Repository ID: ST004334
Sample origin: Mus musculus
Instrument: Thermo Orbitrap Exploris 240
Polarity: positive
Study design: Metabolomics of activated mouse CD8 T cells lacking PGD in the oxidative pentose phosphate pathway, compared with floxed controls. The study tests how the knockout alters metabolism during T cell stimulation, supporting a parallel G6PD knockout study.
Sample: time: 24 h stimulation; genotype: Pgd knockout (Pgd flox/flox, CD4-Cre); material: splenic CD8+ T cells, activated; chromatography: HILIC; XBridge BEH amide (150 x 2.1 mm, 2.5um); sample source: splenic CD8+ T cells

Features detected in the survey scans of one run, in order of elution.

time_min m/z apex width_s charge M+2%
15.46 554.867 1.7e5 12 - -
15.46 489.904 1.5e5 10 - -
15.46 594.879 1.5e5 15 - -
15.46 328.902 1.5e5 7 - -
15.46 641.853 1.3e5 9 - -
15.46 250.958 1.2e5 11 - -
15.46 415.951 1.0e5 9 - -
15.46 456.882 1.0e5 9 - -
15.46 635.880 9.1e4 6 - -
15.47 648.892 4.3e5 34 - -
15.47 453.886 3.5e5 19 - -
15.47 570.917 3.4e5 19 - -
15.47 186.987 2.9e5 28 - -
15.47 399.913 2.4e5 31 - -
15.47 464.876 2.3e5 22 - -
15.47 523.908 2.2e5 30 - -
15.47 660.908 1.9e5 25 - -
15.47 566.889 1.9e5 16 - -
15.47 447.913 1.7e5 15 - -
15.47 553.877 1.6e5 11 - -
15.47 746.904 1.6e5 7 - -
15.47 547.380 1.6e5 14 - -
15.47 629.872 1.6e5 12 - -
15.47 449.983 1.5e5 16 - -
15.47 494.398 1.4e5 7 - -
15.47 705.903 1.1e5 9 - -
15.47 532.962 7.8e4 11 - -
15.49 186.990 7.0e5 12 - -
15.49 530.982 5.4e5 31 - -
15.49 517.935 4.7e5 22 - -
15.49 520.946 3.7e5 33 - -
15.49 529.916 3.3e5 20 - -
15.49 350.985 2.7e5 30 - -
15.49 740.895 2.0e5 28 - -
15.49 250.941 8.9e4 12 - -
15.50 546.956 4.0e5 26 - -
15.50 611.919 3.1e5 13 - -
15.50 186.986 2.0e5 8 - -
15.50 623.900 1.8e5 14 - -
15.50 374.978 1.6e5 11 - -
15.50 475.867 1.4e5 14 - -
15.50 710.893 1.4e5 15 - -
15.52 812.899 2.6e5 30 - -
15.52 494.887 2.5e5 17 - -
15.52 505.878 2.5e5 24 - -
15.52 599.862 1.6e5 11 - -
15.52 692.855 1.2e5 13 - -
15.52 647.918 1.1e5 8 - -
15.54 452.896 3.7e5 34 - -
15.54 558.937 3.6e5 25 - -
15.54 640.940 2.4e5 20 - -
15.54 558.860 2.1e5 15 - -
15.54 377.946 2.0e5 35 - -
15.54 640.863 2.0e5 17 - -
15.54 792.893 1.9e5 23 - -
15.54 694.989 1.6e5 18 - -
15.54 435.932 1.3e5 14 - -
15.54 954.923 1.3e5 12 - -
15.55 575.412 4.2e5 28 - -
15.55 493.409 3.8e5 28 2 -
15.55 587.958 3.1e5 26 - -
15.55 612.985 2.6e5 30 - -
15.55 657.902 2.6e5 26 - -
15.55 292.948 2.5e5 9 - -
15.55 226.980 2.4e5 16 - -
15.55 360.947 2.0e5 29 - -
15.55 413.267 2.0e5 32 - -
15.55 440.427 1.9e5 12 - -
15.55 306.161 1.9e5 24 - -
15.55 833.892 1.8e5 11 - -
15.55 252.953 1.5e5 20 - -
15.55 670.873 1.4e5 18 - -
15.55 734.849 1.1e5 12 - -
15.57 628.884 3.1e5 33 - -
15.57 599.939 3.0e5 27 - -
15.57 511.928 2.4e5 30 - -
15.57 698.904 2.4e5 26 - -
15.57 652.921 2.2e5 20 - -
15.57 406.940 2.1e5 28 - -
15.57 718.950 1.9e5 28 - -
15.57 516.869 1.6e5 13 - -
15.57 811.922 1.2e5 10 - -
15.58 470.926 4.3e5 30 - -
15.58 534.410 4.1e5 28 - -
15.58 464.953 2.3e5 18 - -
15.58 575.977 2.2e5 24 - -
15.60 481.930 4.0e5 29 - -
15.60 130.958 2.9e5 37 - -
15.60 511.439 2.6e5 21 - -
15.60 563.921 2.2e5 22 - -
15.60 598.872 2.2e5 18 - -
15.60 790.917 2.0e5 30 - -
15.60 387.445 1.7e5 14 - -
15.60 651.854 1.6e5 15 - -
15.60 393.210 1.4e5 17 - -
15.60 334.957 1.2e5 18 - -
15.60 641.441 1.1e5 8 - -
15.61 374.969 3.9e5 6 - -
15.61 442.951 2.2e5 26 - -
15.61 710.963 2.0e5 11 - -
15.61 710.396 1.8e5 25 - -
15.61 722.943 1.8e5 12 - -
15.61 669.395 1.6e5 13 - -
15.61 824.914 1.4e5 12 - -
15.61 538.993 1.2e5 6 - -
15.63 739.906 4.0e5 26 - -
15.63 505.954 3.9e5 28 - -
15.63 534.976 3.0e5 21 - -
15.63 456.986 2.3e5 21 - -
15.63 874.899 2.1e5 29 - -
15.63 693.922 1.9e5 19 - -
15.63 775.926 1.4e5 10 - -
15.64 872.920 2.3e5 29 - -
15.64 681.942 2.0e5 17 - -
15.64 387.933 1.7e5 20 - -
15.66 498.957 5.9e5 24 - -
15.66 791.899 4.3e5 21 - -
15.66 517.992 3.2e5 26 - -
15.66 476.963 3.1e5 22 - -
15.66 628.959 2.2e5 26 - -
15.66 278.944 1.9e5 30 - -
15.66 894.902 1.8e5 16 - -
15.66 493.974 1.4e5 18 - -
15.67 226.995 3.4e5 31 - -
15.67 374.978 2.3e5 14 - -
15.67 600.970 2.2e5 26 - -
15.67 482.418 2.1e5 28 - -
15.67 646.938 1.7e5 14 - -
15.67 272.005 1.4e5 14 - -
15.69 350.990 4.5e5 20 - -
15.69 128.957 4.5e5 21 - -
15.69 698.416 4.2e5 21 - -
15.69 292.951 3.8e5 18 - -
15.69 292.971 3.2e5 29 - -
15.69 226.982 3.2e5 8 - -
15.69 515.033 2.7e5 16 - -
15.69 833.401 2.5e5 21 - -
15.69 374.951 2.2e5 11 - -
15.69 522.918 2.2e5 23 - -
15.69 212.972 1.8e5 31 - -
15.69 403.984 1.8e5 10 - -
15.69 597.041 1.4e5 6 - -
15.69 400.928 1.3e5 23 - -
15.70 810.920 6.6e5 26 - -
15.70 481.428 5.7e5 26 - -
15.70 627.893 5.1e5 27 - -
15.70 428.447 5.1e5 23 - -
15.70 514.988 3.1e5 10 - -
15.70 598.992 2.7e5 21 - -
15.70 684.926 2.5e5 28 - -
15.70 734.924 2.4e5 16 - -
15.70 680.876 1.8e5 30 - -
15.70 546.391 1.5e5 17 - -
15.72 227.659 6.2e5 23 - -
15.72 604.921 4.8e5 25 - -
15.72 686.923 4.7e5 24 2 -
15.72 582.996 2.7e5 19 - -
15.72 505.983 2.7e5 15 - -
15.72 499.458 2.6e5 20 - -
15.72 664.999 1.7e5 15 - -
15.72 555.968 1.5e5 8 - -
15.73 972.946 5.8e5 15 - -
15.73 850.442 4.9e5 17 - -
15.73 433.020 4.6e5 23 - -
15.73 469.949 4.2e5 21 - -
15.73 862.423 4.0e5 20 - -
15.73 932.446 3.5e5 16 - -
15.73 838.963 3.0e5 14 - -
15.73 428.935 3.0e5 27 - -
15.73 292.949 3.0e5 24 - -
15.73 292.968 2.6e5 23 - -
15.73 556.010 2.6e5 9 - -
15.73 915.405 2.2e5 21 - -
15.73 855.502 2.1e5 10 - -
15.73 816.927 1.8e5 20 - -
15.73 868.986 1.7e5 6 - -
15.73 892.922 1.7e5 18 - -
15.75 522.430 6.5e5 26 2 -
15.75 602.923 5.9e5 31 - -
15.75 960.966 4.7e5 15 2 -
15.75 269.013 4.1e5 18 - -
15.75 172.980 3.6e5 29 - -
15.75 268.980 3.2e5 17 - -
15.75 543.982 3.0e5 15 - -
15.75 226.981 2.9e5 24 - -
15.75 474.002 2.4e5 20 - -
15.75 989.986 2.2e5 8 - -
15.75 885.883 2.1e5 17 - -
15.75 669.961 1.9e5 20 - -
15.75 903.922 1.6e5 11 - -
15.75 457.915 1.5e5 10 - -
15.76 620.960 5.7e5 9 - -
15.76 445.487 4.6e5 15 - -
15.76 269.016 2.8e5 26 - -
15.76 944.426 2.7e5 17 - -
15.76 850.944 2.4e5 18 - -
15.76 374.977 2.3e5 11 - -
15.76 524.953 2.2e5 24 - -
15.76 538.996 2.1e5 16 - -
15.76 833.892 2.0e5 10 - -
15.76 187.007 1.9e5 25 - -
15.76 803.880 1.5e5 26 - -
15.78 943.925 5.6e5 17 - -
15.78 742.969 5.5e5 22 - -
15.78 551.940 5.5e5 23 - -
15.78 294.964 5.2e5 29 - -
15.78 867.483 5.1e5 15 2 -
15.78 914.904 4.8e5 21 - -
15.78 879.463 4.7e5 15 2 -
15.78 500.993 4.3e5 21 - -
15.78 435.961 4.1e5 23 - -
15.78 336.986 3.7e5 24 - -
15.78 896.003 2.8e5 12 - -
15.78 751.398 2.7e5 26 - -
15.78 952.943 2.3e5 24 - -
15.78 792.966 2.2e5 11 - -
15.78 473.965 2.2e5 5 - -
15.78 488.943 1.9e5 12 - -
15.78 874.403 1.9e5 24 - -
15.78 740.406 1.8e5 25 - -
15.78 394.959 1.8e5 23 - -
15.78 185.115 1.7e5 32 - -
15.78 517.964 1.5e5 12 - -
15.78 609.940 1.5e5 6 - -
15.78 688.960 1.2e5 6 - -
15.79 739.418 6.3e5 22 - -
15.79 919.964 6.3e5 15 2 -
15.79 902.924 6.0e5 19 2 -
15.79 814.000 5.5e5 13 2 -
15.79 418.989 5.1e5 23 - -
15.79 907.984 5.0e5 14 2 -
15.79 891.444 4.4e5 17 2 -
15.79 873.902 4.0e5 10 - -
15.79 440.428 3.4e5 25 - -
15.79 949.486 2.6e5 12 2 -
15.79 802.019 2.5e5 12 - -
15.79 597.513 2.4e5 5 - -
15.79 128.949 2.2e5 34 - -
15.79 761.519 2.2e5 6 - -
15.79 984.927 2.1e5 15 - -
15.79 616.979 1.9e5 19 - -
15.79 656.949 1.8e5 11 - -
15.79 187.007 1.6e5 13 - -
15.79 387.446 1.6e5 8 - -
15.81 931.945 6.6e5 15 1 -
15.81 510.938 6.5e5 25 - -
15.81 838.462 6.2e5 16 - -
15.81 492.943 5.5e5 18 - -
15.81 616.413 5.5e5 25 - -
15.81 720.016 5.3e5 13 2 -
15.81 788.938 5.0e5 26 - -
15.81 780.420 4.5e5 20 - -
15.81 950.964 4.2e5 20 - -
15.81 128.950 4.1e5 33 - -
15.81 457.961 4.0e5 31 - -
15.81 855.001 3.8e5 9 - -
15.81 679.516 3.0e5 13 - -
15.81 973.447 2.9e5 15 2 -
15.81 444.944 2.8e5 13 - -
15.81 592.940 2.8e5 21 - -
15.81 555.001 2.6e5 20 - -
15.81 568.938 2.5e5 9 - -
15.81 868.961 2.4e5 22 - -
15.81 955.905 2.3e5 18 - -
15.81 937.005 2.2e5 9 - -
15.81 800.953 2.0e5 24 - -
15.81 270.977 2.0e5 29 - -
15.81 486.935 1.9e5 6 - -
15.81 844.882 1.9e5 25 - -
15.81 680.910 1.5e5 9 - -
15.81 531.961 1.3e5 5 - -
15.82 809.441 6.9e5 18 - -
15.82 376.967 5.0e5 28 - -
15.82 416.466 4.4e5 19 - -
15.82 187.004 4.3e5 10 - -
15.82 351.013 4.2e5 23 - -
15.82 709.896 4.0e5 25 - -
15.82 574.945 3.2e5 17 - -
15.82 702.936 3.2e5 15 - -
15.82 870.941 3.0e5 25 - -
15.82 456.925 3.0e5 18 - -
15.82 538.928 2.3e5 18 - -
15.82 527.937 2.2e5 19 - -
15.82 751.887 2.0e5 5 - -
15.82 729.920 1.8e5 6 - -
15.82 606.957 1.7e5 18 - -
15.82 721.877 1.4e5 5 - -
15.84 328.936 6.9e5 26 - -
15.84 447.941 4.1e5 26 - -
15.84 410.939 3.0e5 19 - -
15.84 616.901 3.0e5 11 - -
15.84 727.927 1.9e5 11 - -
15.85 357.923 4.8e5 28 - -
15.85 575.901 4.2e5 28 - -
15.85 516.904 2.9e5 17 - -
15.85 669.884 2.9e5 26 - -
15.85 587.881 2.7e5 31 - -
15.85 470.437 2.4e5 27 - -
15.85 497.927 2.1e5 19 - -
15.85 587.392 2.0e5 29 - -
15.85 387.933 1.9e5 5 - -
15.87 493.898 6.6e5 31 - -
15.87 534.899 6.3e5 30 - -
15.87 564.910 5.8e5 32 - -
15.87 378.921 5.5e5 36 - -
15.87 546.879 5.3e5 6 - -
15.87 459.922 4.9e5 28 - -
15.87 626.910 4.5e5 33 - -
15.87 411.894 4.0e5 5 - -
15.87 730.895 3.8e5 31 - -
15.87 227.661 3.4e5 10 - -
15.87 434.900 3.4e5 23 - -
15.87 369.903 3.3e5 9 - -
15.87 535.889 3.0e5 32 - -
15.87 451.906 3.0e5 31 - -
15.87 544.907 2.9e5 34 - -
15.87 463.887 2.9e5 30 - -
15.87 464.876 2.8e5 6 - -
15.87 547.869 2.8e5 5 - -
15.87 505.878 2.8e5 4 - -
15.87 708.914 2.8e5 31 - -
15.87 557.871 2.7e5 31 - -
15.87 598.872 2.7e5 7 - -
15.87 494.887 2.6e5 7 - -
15.87 558.860 2.5e5 4 - -
15.87 226.996 2.5e5 6 - -
15.87 566.889 2.0e5 4 - -
15.87 650.872 1.9e5 4 - -
15.87 732.875 1.6e5 4 - -
15.87 710.893 1.5e5 4 - -
15.87 377.937 1.2e5 4 - -
15.89 356.914 6.8e5 6 - -
15.89 227.983 4.6e5 33 - -
15.89 308.908 4.2e5 8 - -
15.89 453.886 4.2e5 6 - -
15.89 251.944 4.1e5 6 - -
15.89 333.948 3.6e5 7 - -
15.89 462.904 3.3e5 7 - -
15.89 484.886 3.3e5 7 - -
15.89 506.868 2.9e5 4 - -
15.89 412.884 2.6e5 4 - -
15.89 465.866 2.4e5 4 - -
15.89 559.850 2.1e5 4 - -
15.89 588.871 1.9e5 4 - -
15.89 399.919 1.9e5 5 - -
15.89 266.923 1.8e5 5 - -
15.89 652.847 1.8e5 4 - -
15.89 374.880 1.8e5 5 - -
15.89 317.916 1.7e5 4 - -
15.89 414.898 1.3e5 4 - -
15.89 590.851 1.3e5 3 - -
15.89 458.862 1.1e5 4 - -
15.90 446.846 6.3e5 5 - -
15.90 413.874 3.3e5 4 - -
15.90 466.856 2.7e5 4 - -
15.90 508.847 2.2e5 4 - -
15.90 592.829 2.0e5 3 - -
15.90 233.078 1.5e5 5 - -
15.90 332.895 1.2e5 4 - -
15.90 462.878 1.1e5 3 - -
15.90 676.812 9.7e4 4 - -
15.90 530.829 9.7e4 3 - -
15.92 266.897 6.7e5 6 - -
15.92 486.865 5.8e5 5 - -
15.92 296.918 5.8e5 5 - -
15.92 349.184 4.9e5 42 1 -
15.92 570.847 3.5e5 4 - -
15.92 380.900 3.3e5 5 - -
15.92 380.875 3.2e5 5 - -
15.92 250.892 2.8e5 5 - -
15.92 179.035 2.7e5 4 - -
15.92 632.848 2.6e5 4 - -
15.92 208.938 2.2e5 6 - -
15.92 654.830 2.2e5 4 - -
15.92 438.859 2.1e5 4 - -
15.92 460.841 1.9e5 5 - -
15.92 464.883 1.9e5 3 - -
15.92 526.883 1.8e5 4 - -
15.92 716.830 1.7e5 3 - -
15.92 204.922 1.6e5 4 - -
15.92 332.869 1.5e5 13 - -
15.92 393.210 1.4e5 9 - -
15.92 290.884 1.2e5 4 - -
15.92 270.894 1.2e5 4 - -
15.92 376.858 1.1e5 5 - -
15.92 181.033 1.1e5 3 - -
15.92 522.841 1.0e5 4 - -
15.92 500.859 1.0e5 3 - -
15.92 690.806 9.1e4 4 - -
15.92 544.824 9.0e4 5 - -
15.92 334.874 8.4e4 4 - -
15.92 356.856 6.2e4 9 - -
15.92 668.824 6.1e4 3 - -
15.92 437.236 4.4e4 4 - -
15.93 184.920 1.6e5 4 - -
15.93 306.871 1.1e5 22 - -
15.93 277.105 9.7e4 19 - -
15.93 180.904 9.3e4 17 - -
15.93 124.937 6.7e4 6 - -
15.93 202.885 4.4e4 17 - -
